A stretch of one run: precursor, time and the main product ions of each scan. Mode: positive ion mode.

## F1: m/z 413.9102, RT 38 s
# Peak m/z|Abund
119.087|999
133.068|887
88.111|784
263.127|759
134.071|464
100.113|428
151.073|345
397.299|320
397.040|319
111.045|296
399.179|240
397.213|240
354.217|226
280.120|201
280.145|201
211.042|175
102.130|162
396.276|160
129.054|152
135.086|140
129.063|137
279.143|134
118.078|131
279.120|112
379.192|78
351.277|75
251.007|64
219.091|59

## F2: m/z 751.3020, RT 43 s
# Peak m/z|Abund
437.192|999
337.104|260
751.306|195
453.167|146
455.167|27
337.228|22
454.163|18
337.184|16
416.214|16

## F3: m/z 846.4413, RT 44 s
# Peak m/z|Abund
415.209|999
432.236|385
846.436|127
281.138|124
119.086|110
135.081|48
397.201|38
295.117|35
413.886|13

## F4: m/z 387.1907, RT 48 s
# Peak m/z|Abund
387.195|999
370.186|960
331.130|659
314.123|622
175.015|252
313.119|158
275.067|70
83.051|50
258.060|49
231.077|45
105.071|38
257.058|35
227.047|26
133.064|25
369.183|24
228.050|20
174.101|19
173.093|16
176.019|16
134.069|15
84.054|15
352.195|13
327.080|13
202.131|12
145.102|12
229.099|12
220.103|12
201.126|11

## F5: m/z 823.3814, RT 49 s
# Peak m/z|Abund
437.194|999
823.374|779
409.168|327
453.166|178
455.167|176
454.171|91
438.198|69
439.200|50
408.188|46
407.183|30
409.256|17
408.140|12
407.132|11
415.210|10

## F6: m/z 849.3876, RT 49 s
# Peak m/z|Abund
435.158|999
437.192|202
416.215|197
417.218|189
453.167|177
415.210|96
418.221|84
434.244|69
433.241|64
435.243|43
432.237|31
119.086|27
120.090|15
282.141|14
281.138|11

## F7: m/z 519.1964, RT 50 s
# Peak m/z|Abund
437.191|999
519.194|236
459.173|211
416.214|134
502.285|101
184.071|52
119.085|43
415.213|28
120.089|20
135.078|15
185.078|14
451.166|13
325.099|12
123.089|11
501.310|11
453.164|11
501.368|11

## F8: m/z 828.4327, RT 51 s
# Peak m/z|Abund
414.228|999
397.201|876
415.211|488
828.425|419
432.237|262
263.128|172
119.086|132
460.266|70
281.138|22
247.132|19
135.081|18
207.099|14
438.194|11
217.120|10

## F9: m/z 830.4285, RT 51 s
# Peak m/z|Abund
415.211|999
399.194|618
830.428|477
416.226|450
432.237|298
398.203|140
119.086|113
414.228|92
397.198|92
343.130|67
281.138|56
417.218|46
433.239|36
434.246|30
399.252|28
264.131|27
263.129|26
461.271|23
135.081|21
295.116|19
235.150|18
429.225|17
120.089|15
175.062|14
279.124|14
438.192|12
416.342|12
265.131|12

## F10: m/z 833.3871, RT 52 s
# Peak m/z|Abund
419.180|999
833.383|427
437.191|331
435.156|106
773.389|23
416.215|16
421.205|15
453.167|13
436.148|11

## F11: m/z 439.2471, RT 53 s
# Peak m/z|Abund
119.085|999
439.247|668
261.111|637
421.329|145
133.065|135
403.315|86
385.311|62
305.128|62
305.170|51
111.044|44
263.120|44
375.330|43
303.227|39
421.200|34
239.151|33
379.184|29
365.213|28
277.112|28
338.209|27
379.221|25
321.258|25

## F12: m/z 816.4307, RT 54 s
# Peak m/z|Abund
415.211|999
432.237|472
816.429|438
251.128|356
474.284|352
439.244|295
385.199|287
402.229|286
119.086|131
133.065|102
261.114|92
263.127|89
281.136|78
457.258|48
397.198|40
135.079|31
419.180|29
456.283|26
420.193|26
474.122|23
414.230|22
413.889|22
450.149|20
235.130|19
397.213|17
416.217|13
229.125|12
217.118|11

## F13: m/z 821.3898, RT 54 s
# Peak m/z|Abund
437.192|999
407.182|707
821.380|528
453.167|290
479.237|84
423.152|38
407.283|15
435.157|13

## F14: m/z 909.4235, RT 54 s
# Peak m/z|Abund
495.212|999
909.415|288
453.163|145
437.193|31
495.160|30
435.170|27
525.228|14
523.250|14
405.161|12
495.314|10

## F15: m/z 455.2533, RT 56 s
# Peak m/z|Abund
455.252|999
59.064|297
402.305|18
438.339|16
420.314|9
395.145|8
387.292|7

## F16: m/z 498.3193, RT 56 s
# Peak m/z|Abund
102.129|999
463.345|780
481.365|505
438.197|382
100.113|349
481.160|349
445.330|347
427.313|287
283.174|252
295.224|246
481.336|236
425.116|221
249.187|127
223.177|120
372.979|104
186.220|98
417.348|91
133.088|83
133.061|77
463.394|77
438.175|75
101.105|75
438.159|72
480.371|59
119.089|59
463.281|58
455.211|57
101.117|54

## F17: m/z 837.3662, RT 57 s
# Peak m/z|Abund
453.165|999
495.214|591
423.155|570
837.359|344
437.191|44
438.197|34
423.207|27
439.194|21
416.206|20
422.328|19
525.222|17
452.160|16
423.324|14
455.164|14
422.199|14
421.196|13
451.718|12
454.172|12
525.196|11

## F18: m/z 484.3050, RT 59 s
# Peak m/z|Abund
484.304|999
467.370|871
431.352|827
449.361|690
403.357|497
413.342|462
88.113|360
389.342|122
327.201|94
395.328|58
385.349|45
371.332|40
421.368|39
279.232|32
277.214|32
100.114|31
133.086|31
291.236|30
317.253|28
319.265|28
265.213|28
387.337|22
273.258|22
367.283|21
177.111|21
88.078|21
333.279|21
149.133|20

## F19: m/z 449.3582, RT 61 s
# Peak m/z|Abund
393.089|999
431.352|648
337.018|565
413.340|376
351.102|319
403.353|169
432.202|149
260.989|131
391.174|71
59.067|66
133.067|66
413.292|55
119.092|49
298.132|47
389.343|44
151.112|44
147.121|44
117.069|39
97.104|35
169.082|35
371.317|35
159.087|34
348.199|34
317.256|32
133.100|31
297.135|31
287.192|30
260.160|29

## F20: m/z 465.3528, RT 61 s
# Peak m/z|Abund
465.354|999
447.346|586
429.335|293
405.170|226
411.331|125
401.340|111
448.184|111
337.180|102
291.224|81
133.063|67
385.275|62
411.311|60
285.224|60
387.313|59
405.244|56
184.072|54
448.350|50
119.085|47
279.225|45
157.098|45
429.320|40
315.233|35
419.326|33
407.173|32
401.367|32
385.296|31
161.126|30
335.225|29

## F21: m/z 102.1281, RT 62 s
# Peak m/z|Abund
102.129|999
60.049|726
60.085|182
58.070|102
74.100|77
84.084|61
61.070|34
72.084|24
57.075|12
53.005|9

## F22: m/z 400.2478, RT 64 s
# Peak m/z|Abund
88.114|999
400.245|442
233.116|383
133.064|295
187.111|83
88.079|81
383.184|79
337.181|70
159.115|39
119.087|36
249.110|32
300.165|26
157.101|21
271.154|20
83.051|19
365.305|19
351.251|16
169.101|16
383.280|16
199.069|15
299.164|12
383.307|11

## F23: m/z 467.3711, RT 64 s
# Peak m/z|Abund
467.369|999
449.359|524
431.351|520
413.342|301
403.351|149
389.345|123
431.320|98
432.300|74
414.294|48
407.169|48
141.124|47
347.144|44
131.088|44
59.063|38
355.254|37
291.231|37
279.232|36
450.227|34
450.340|34
407.132|32
327.253|29
305.249|28
244.148|25
414.318|24
403.323|24
395.344|24
394.105|24
347.178|22

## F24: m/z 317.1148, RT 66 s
# Peak m/z|Abund
317.115|999
282.249|671
300.261|389
264.236|129
246.227|117
256.958|101
236.247|63
254.253|62
281.244|38
282.202|32
141.128|29
155.144|29
299.261|27
58.067|26
138.138|25
81.072|23
98.976|22
111.120|22
57.074|21
91.058|20
137.133|19
179.142|19
95.083|18
268.197|17
109.100|17
196.919|17
98.103|16
300.218|16

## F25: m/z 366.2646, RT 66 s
# Peak m/z|Abund
88.113|999
366.264|401
279.093|103
88.078|46
331.261|41
349.256|17
349.281|16
348.291|13
181.060|12
201.048|11
331.225|11
349.306|10
282.184|10

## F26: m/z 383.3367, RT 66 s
# Peak m/z|Abund
301.141|999
133.065|453
59.063|205
249.110|178
325.286|118
366.259|97
366.166|97
366.305|90
175.116|87
163.147|84
119.089|80
81.073|74
365.282|69
365.315|69
231.100|61
322.994|59
348.245|54
135.117|51
121.100|48
239.159|45
79.055|42
365.291|42
88.110|41
233.117|39
171.113|38
105.069|37
159.109|37
95.088|35

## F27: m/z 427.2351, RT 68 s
# Peak m/z|Abund
427.239|999
59.064|180
119.087|126
410.238|74
133.064|38
409.351|28
135.080|23
134.067|21
88.114|20
85.030|16
89.115|13
207.094|12
409.323|11
386.240|11
309.226|10
229.109|9
293.172|7
157.100|7
117.073|6
104.061|6
409.301|6
367.220|5

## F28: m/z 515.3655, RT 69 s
# Peak m/z|Abund
515.367|999
59.064|136
100.113|134
457.292|94
101.110|83
416.203|69
119.088|62
416.222|54
270.211|42
455.142|28
480.399|25
120.091|25
208.179|25
480.344|21
282.146|21
467.409|21
415.201|20
83.087|19
497.314|18
497.342|15
133.066|13

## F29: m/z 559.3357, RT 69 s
# Peak m/z|Abund
500.225|999
499.229|221
104.108|108
162.955|93
59.064|83
541.383|52
88.119|46
557.606|44

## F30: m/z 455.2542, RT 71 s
# Peak m/z|Abund
455.253|999
59.064|413
419.352|65
119.085|61
401.342|61
437.370|56
395.353|48
420.348|31
391.368|16
279.115|16
228.233|16
377.337|16
438.245|12
438.268|12
228.216|10
261.120|9
438.341|9
437.313|9
235.241|8
402.320|8
223.166|8
355.301|8
228.198|6
438.434|6

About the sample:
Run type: pooled QC
Project: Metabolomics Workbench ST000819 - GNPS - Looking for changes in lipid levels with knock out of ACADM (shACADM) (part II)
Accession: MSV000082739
